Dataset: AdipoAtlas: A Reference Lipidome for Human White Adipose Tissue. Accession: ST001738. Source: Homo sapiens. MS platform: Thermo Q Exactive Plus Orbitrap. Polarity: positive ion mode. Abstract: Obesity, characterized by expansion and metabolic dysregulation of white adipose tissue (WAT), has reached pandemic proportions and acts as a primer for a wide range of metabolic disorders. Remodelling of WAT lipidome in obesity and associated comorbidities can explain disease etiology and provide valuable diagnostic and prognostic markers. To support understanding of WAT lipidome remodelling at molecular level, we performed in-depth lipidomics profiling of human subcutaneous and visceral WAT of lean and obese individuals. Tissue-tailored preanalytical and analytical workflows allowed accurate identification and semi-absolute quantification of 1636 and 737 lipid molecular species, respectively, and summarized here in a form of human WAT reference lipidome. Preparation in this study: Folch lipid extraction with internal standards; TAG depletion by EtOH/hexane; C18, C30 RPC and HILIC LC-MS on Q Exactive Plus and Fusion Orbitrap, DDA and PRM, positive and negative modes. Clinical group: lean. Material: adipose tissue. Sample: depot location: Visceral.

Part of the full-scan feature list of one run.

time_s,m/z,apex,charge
250,377.726,2.4e5,-
250,692.524,3.9e5,1
250,596.437,3.8e5,1
250,825.489,3.2e5,-
251,704.561,5.7e5,-
251,690.459,5.0e5,-
251,732.591,2.6e5,-
251,639.412,2.2e5,-
251,287.110,1.0e6,1
251,310.186,2.2e5,-
252,824.485,7.6e5,-
252,412.237,3.6e5,-
252,488.289,3.3e5,2
253,634.431,3.6e5,-
254,341.353,2.3e5,-
255,655.905,3.4e5,2
255,256.300,3.1e5,-
256,689.456,1.4e6,-
256,471.267,1.3e6,-
256,151.098,7.5e5,-
256,201.997,6.7e5,-
256,493.249,1.1e6,1
256,302.196,1.0e6,1
256,644.109,2.5e5,3
256,658.450,2.2e5,-
257,411.234,2.1e6,-
257,568.406,1.0e6,1
257,371.238,5.2e5,-
257,725.986,4.9e5,-
257,835.633,4.0e5,1
257,255.110,2.5e5,-
257,833.617,2.4e5,-
259,381.727,6.2e5,-
259,229.191,5.3e5,-
259,325.228,8.5e5,1
259,726.488,2.5e5,-
259,472.270,2.3e5,-
260,219.175,5.3e5,1
260,677.918,3.8e5,2
260,182.191,2.4e5,-
